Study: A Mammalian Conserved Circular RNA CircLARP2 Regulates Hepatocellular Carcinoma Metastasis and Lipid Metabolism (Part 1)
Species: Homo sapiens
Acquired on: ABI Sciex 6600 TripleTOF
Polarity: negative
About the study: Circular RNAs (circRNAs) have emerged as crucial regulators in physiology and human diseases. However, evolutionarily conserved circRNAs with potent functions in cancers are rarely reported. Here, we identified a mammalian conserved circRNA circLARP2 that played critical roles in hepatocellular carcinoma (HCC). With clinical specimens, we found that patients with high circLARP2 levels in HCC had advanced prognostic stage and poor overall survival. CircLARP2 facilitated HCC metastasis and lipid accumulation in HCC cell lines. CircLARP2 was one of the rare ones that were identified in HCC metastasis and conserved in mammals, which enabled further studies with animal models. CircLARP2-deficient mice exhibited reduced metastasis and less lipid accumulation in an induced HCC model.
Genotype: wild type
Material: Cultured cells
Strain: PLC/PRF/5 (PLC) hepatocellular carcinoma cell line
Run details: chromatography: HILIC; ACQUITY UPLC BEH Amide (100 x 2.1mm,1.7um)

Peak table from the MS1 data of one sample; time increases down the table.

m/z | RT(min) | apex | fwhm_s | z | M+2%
305.018 | 4.63 | 5.6e3 | 5 | - | -
272.125 | 4.63 | 5.4e3 | 4 | - | -
201.025 | 4.63 | 3.1e3 | 21 | - | -
160.842 | 4.63 | 1.3e3 | 4 | - | -
233.019 | 4.63 | 1.3e3 | 11 | - | -
188.038 | 4.63 | 1.2e3 | 8 | - | -
231.097 | 4.65 | 2.1e3 | 8 | - | -
76.970 | 4.65 | 1.5e3 | 11 | - | -
357.215 | 4.65 | 1.2e3 | 5 | - | -
158.046 | 4.65 | 1.1e3 | 13 | - | -
332.096 | 4.66 | 1.6e3 | 6 | - | -
389.149 | 4.67 | 1.0e3 | 4 | - | -
142.049 | 4.68 | 1.6e3 | 6 | - | -
248.972 | 4.69 | 1.4e3 | 12 | - | -
196.072 | 4.69 | 1.1e3 | 4 | - | -
102.019 | 4.69 | 8.6e2 | 5 | - | -
176.057 | 4.71 | 3.3e3 | 4 | - | -
218.019 | 4.71 | 1.7e3 | 4 | - | -
245.037 | 4.71 | 1.7e3 | 6 | - | -
121.029 | 4.72 | 1.3e3 | 17 | - | -
154.062 | 4.72 | 1.2e3 | 13 | - | -
367.104 | 4.72 | 1.1e3 | 7 | - | -
340.126 | 4.72 | 9.8e2 | 5 | - | -
237.084 | 4.72 | 8.7e2 | 6 | - | -
179.056 | 4.73 | 6.3e3 | 4 | - | -
311.085 | 4.73 | 1.8e3 | 3 | - | -
327.058 | 4.73 | 1.8e3 | 4 | - | -
313.136 | 4.73 | 1.8e3 | 3 | - | -
165.991 | 4.73 | 1.2e3 | 3 | - | -
724.366 | 4.73 | 1.2e3 | 4 | 1 | -
261.012 | 4.73 | 1.1e3 | 5 | - | -
882.496 | 4.73 | 9.6e2 | 11 | 1 | -
317.095 | 4.74 | 6.6e3 | 4 | - | -
230.047 | 4.74 | 6.3e3 | 3 | - | -
361.086 | 4.74 | 3.9e3 | 4 | - | -
210.039 | 4.74 | 9.5e2 | 6 | - | -
317.091 | 4.75 | 1.9e3 | 8 | - | -
142.020 | 4.75 | 9.1e2 | 11 | - | -
453.989 | 4.77 | 5.7e3 | 4 | - | -
551.967 | 4.77 | 3.6e3 | 5 | - | -
441.974 | 4.77 | 3.6e3 | 5 | - | -
443.970 | 4.77 | 1.1e3 | 4 | - | -
768.814 | 4.77 | 9.4e2 | 4 | - | -
521.996 | 4.77 | 8.9e2 | 3 | - | -
163.061 | 4.78 | 2.3e3 | 6 | - | -
649.948 | 4.78 | 2.2e3 | 4 | - | -
314.982 | 4.78 | 2.2e3 | 6 | - | -
539.949 | 4.78 | 2.1e3 | 5 | - | -
343.998 | 4.78 | 1.8e3 | 7 | - | -
747.928 | 4.78 | 1.7e3 | 4 | - | -
392.880 | 4.78 | 1.6e3 | 5 | - | -
637.930 | 4.78 | 1.2e3 | 5 | - | -
396.980 | 4.78 | 1.1e3 | 5 | - | -
510.930 | 4.78 | 1.0e3 | 7 | - | -
299.002 | 4.78 | 1.0e3 | 4 | - | -
589.840 | 4.78 | 9.2e2 | 5 | - | -
238.991 | 4.79 | 6.7e3 | 6 | - | -
604.864 | 4.79 | 2.5e3 | 13 | - | -
886.758 | 4.79 | 1.6e3 | 5 | 1 | -
412.956 | 4.79 | 1.3e3 | 9 | - | -
114.979 | 4.79 | 1.1e3 | 6 | - | -
735.902 | 4.79 | 9.8e2 | 6 | - | -
866.791 | 4.79 | 9.8e2 | 4 | - | -
534.922 | 4.79 | 9.4e2 | 6 | - | -
408.910 | 4.80 | 6.1e3 | 10 | - | -
356.945 | 4.80 | 3.8e3 | 3 | - | -
630.904 | 4.80 | 2.4e3 | 4 | 1 | -
215.102 | 4.80 | 2.4e3 | 7 | - | -
1080.722 | 4.80 | 2.1e3 | 13 | 1 | -
508.884 | 4.80 | 2.0e3 | 13 | - | -
883.765 | 4.80 | 1.6e3 | 12 | - | -
1082.704 | 4.80 | 1.3e3 | 4 | - | -
426.877 | 4.80 | 1.3e3 | 9 | - | -
661.922 | 4.80 | 1.3e3 | 9 | - | -
132.947 | 4.80 | 1.1e3 | 6 | - | -
330.897 | 4.80 | 1.1e3 | 3 | - | -
312.930 | 4.80 | 1.0e3 | 7 | - | -
511.044 | 4.80 | 9.3e2 | 3 | - | -
315.095 | 4.81 | 3.1e3 | 5 | - | -
645.888 | 4.81 | 1.8e3 | 9 | - | -
492.008 | 4.81 | 1.7e3 | 13 | - | -
690.813 | 4.81 | 1.4e3 | 7 | - | -
1037.804 | 4.81 | 1.4e3 | 10 | - | -
285.123 | 4.81 | 1.1e3 | 6 | - | -
826.863 | 4.81 | 1.0e3 | 7 | - | -
494.961 | 4.81 | 9.7e2 | 5 | - | -
198.073 | 4.82 | 4.2e3 | 7 | - | -
303.080 | 4.82 | 3.6e3 | 7 | - | -
79.957 | 4.82 | 1.9e3 | 7 | - | -
939.820 | 4.82 | 1.9e3 | 11 | - | -
841.842 | 4.82 | 1.6e3 | 9 | - | -
213.385 | 4.82 | 1.5e3 | 3 | - | -
298.148 | 4.82 | 1.2e3 | 5 | - | -
563.943 | 4.82 | 1.2e3 | 5 | - | -
492.852 | 4.82 | 9.3e2 | 9 | - | -
221.982 | 4.83 | 4.4e3 | 5 | - | -
369.079 | 4.83 | 3.5e3 | 5 | - | -
308.978 | 4.83 | 1.9e3 | 3 | - | -
394.030 | 4.83 | 1.7e3 | 9 | - | -
524.116 | 4.83 | 1.5e3 | 5 | - | -
115.714 | 4.83 | 1.5e3 | 5 | - | -
319.961 | 4.83 | 1.2e3 | 9 | - | -
958.949 | 4.83 | 9.2e2 | 7 | - | -
663.013 | 4.84 | 5.7e3 | 7 | - | -
760.994 | 4.84 | 4.4e3 | 7 | - | -
469.056 | 4.84 | 2.7e3 | 7 | - | -
858.971 | 4.84 | 2.6e3 | 5 | 1 | 50
1054.916 | 4.84 | 2.6e3 | 4 | - | -
622.097 | 4.84 | 1.7e3 | 6 | - | -
491.999 | 4.84 | 1.4e3 | 8 | - | -
729.018 | 4.84 | 1.1e3 | 5 | - | -
720.071 | 4.84 | 9.7e2 | 3 | - | -
666.987 | 4.85 | 6.6e3 | 5 | 1 | 37
475.003 | 4.85 | 6.3e3 | 5 | - | -
803.900 | 4.85 | 6.1e3 | 9 | 1 | -
433.075 | 4.85 | 4.4e3 | 5 | 1 | -
531.057 | 4.85 | 4.0e3 | 4 | - | -
997.865 | 4.85 | 3.5e3 | 9 | - | -
1095.840 | 4.85 | 2.6e3 | 8 | 1 | 67
412.997 | 4.85 | 2.6e3 | 5 | - | -
535.032 | 4.85 | 2.5e3 | 5 | - | -
665.011 | 4.85 | 2.1e3 | 4 | 1 | -
762.986 | 4.85 | 2.0e3 | 7 | - | -
956.946 | 4.85 | 2.0e3 | 5 | - | -
864.950 | 4.85 | 1.7e3 | 5 | - | -
724.048 | 4.85 | 1.7e3 | 3 | - | -
119.049 | 4.85 | 1.6e3 | 7 | - | -
419.933 | 4.85 | 1.5e3 | 5 | - | -
1193.822 | 4.85 | 1.4e3 | 8 | - | -
1100.819 | 4.85 | 1.3e3 | 8 | - | -
926.817 | 4.85 | 1.1e3 | 6 | - | -
700.883 | 4.85 | 1.1e3 | 4 | - | -
984.730 | 4.85 | 1.0e3 | 7 | - | -
631.031 | 4.85 | 1.0e3 | 3 | - | -
244.057 | 4.85 | 9.9e2 | 9 | - | -
1020.950 | 4.85 | 9.8e2 | 3 | - | -
863.959 | 4.85 | 9.1e2 | 6 | - | -
571.971 | 4.87 | 5.4e3 | 9 | - | -
221.985 | 4.87 | 5.3e3 | 9 | - | -
669.949 | 4.87 | 4.6e3 | 6 | - | -
156.505 | 4.87 | 4.6e3 | 12 | - | -
572.984 | 4.87 | 3.3e3 | 7 | - | -
727.005 | 4.87 | 3.3e3 | 5 | - | -
629.030 | 4.87 | 3.1e3 | 7 | - | -
351.847 | 4.87 | 2.4e3 | 6 | - | -
907.833 | 4.87 | 2.4e3 | 7 | - | -
179.509 | 4.87 | 1.8e3 | 6 | - | -
743.870 | 4.87 | 1.6e3 | 7 | - | -
328.901 | 4.87 | 1.5e3 | 5 | - | -
828.965 | 4.87 | 1.4e3 | 8 | 1 | -
966.895 | 4.87 | 1.2e3 | 5 | - | -
1161.832 | 4.87 | 1.1e3 | 8 | - | -
728.018 | 4.87 | 1.1e3 | 8 | - | -
826.989 | 4.87 | 1.1e3 | 5 | - | -
922.947 | 4.87 | 1.0e3 | 6 | - | -
1135.772 | 4.87 | 9.4e2 | 9 | - | -
588.839 | 4.88 | 5.1e3 | 8 | - | -
884.763 | 4.88 | 4.6e3 | 13 | - | -
571.978 | 4.88 | 3.9e3 | 8 | - | -
786.792 | 4.88 | 3.8e3 | 13 | - | -
999.865 | 4.88 | 3.1e3 | 5 | 1 | -
1001.845 | 4.88 | 3.0e3 | 7 | - | -
847.829 | 4.88 | 3.0e3 | 5 | 1 | -
1041.773 | 4.88 | 2.8e3 | 5 | - | -
767.923 | 4.88 | 2.6e3 | 7 | - | -
766.967 | 4.88 | 2.5e3 | 6 | - | -
671.957 | 4.88 | 2.3e3 | 8 | - | -
730.982 | 4.88 | 2.2e3 | 5 | 1 | -
515.912 | 4.88 | 2.1e3 | 7 | - | -
1099.830 | 4.88 | 2.0e3 | 8 | - | -
886.769 | 4.88 | 1.9e3 | 9 | - | -
1197.803 | 4.88 | 1.9e3 | 6 | 1 | -
960.921 | 4.88 | 1.8e3 | 7 | - | -
841.857 | 4.88 | 1.5e3 | 7 | - | -
713.872 | 4.88 | 1.3e3 | 7 | - | -
1103.800 | 4.88 | 1.1e3 | 4 | 1 | -
478.970 | 4.88 | 1.1e3 | 4 | - | -
435.947 | 4.88 | 1.1e3 | 8 | - | -
1043.769 | 4.88 | 1.1e3 | 5 | 1 | -
1102.809 | 4.88 | 8.8e2 | 4 | 1 | 74
532.048 | 4.88 | 8.6e2 | 4 | - | -
903.861 | 4.89 | 6.2e3 | 6 | - | -
944.806 | 4.89 | 3.6e3 | 7 | 1 | 32
573.974 | 4.89 | 2.8e3 | 7 | 1 | -
963.892 | 4.89 | 2.4e3 | 7 | 1 | -
711.909 | 4.89 | 2.0e3 | 4 | - | -
1080.708 | 4.89 | 2.0e3 | 6 | - | -
769.929 | 4.89 | 1.8e3 | 9 | - | -
906.863 | 4.89 | 1.6e3 | 9 | - | -
687.811 | 4.89 | 1.5e3 | 9 | - | -
945.790 | 4.89 | 1.4e3 | 6 | 1 | -
750.851 | 4.89 | 1.4e3 | 7 | - | -
495.975 | 4.89 | 1.2e3 | 11 | - | -
160.992 | 4.89 | 1.2e3 | 8 | - | -
504.925 | 4.89 | 1.2e3 | 9 | - | -
1196.810 | 4.89 | 1.1e3 | 7 | - | -
962.902 | 4.89 | 9.4e2 | 9 | - | -
869.914 | 4.89 | 8.9e2 | 3 | - | -
810.860 | 4.89 | 8.7e2 | 8 | - | -
748.849 | 4.90 | 6.5e3 | 7 | - | -
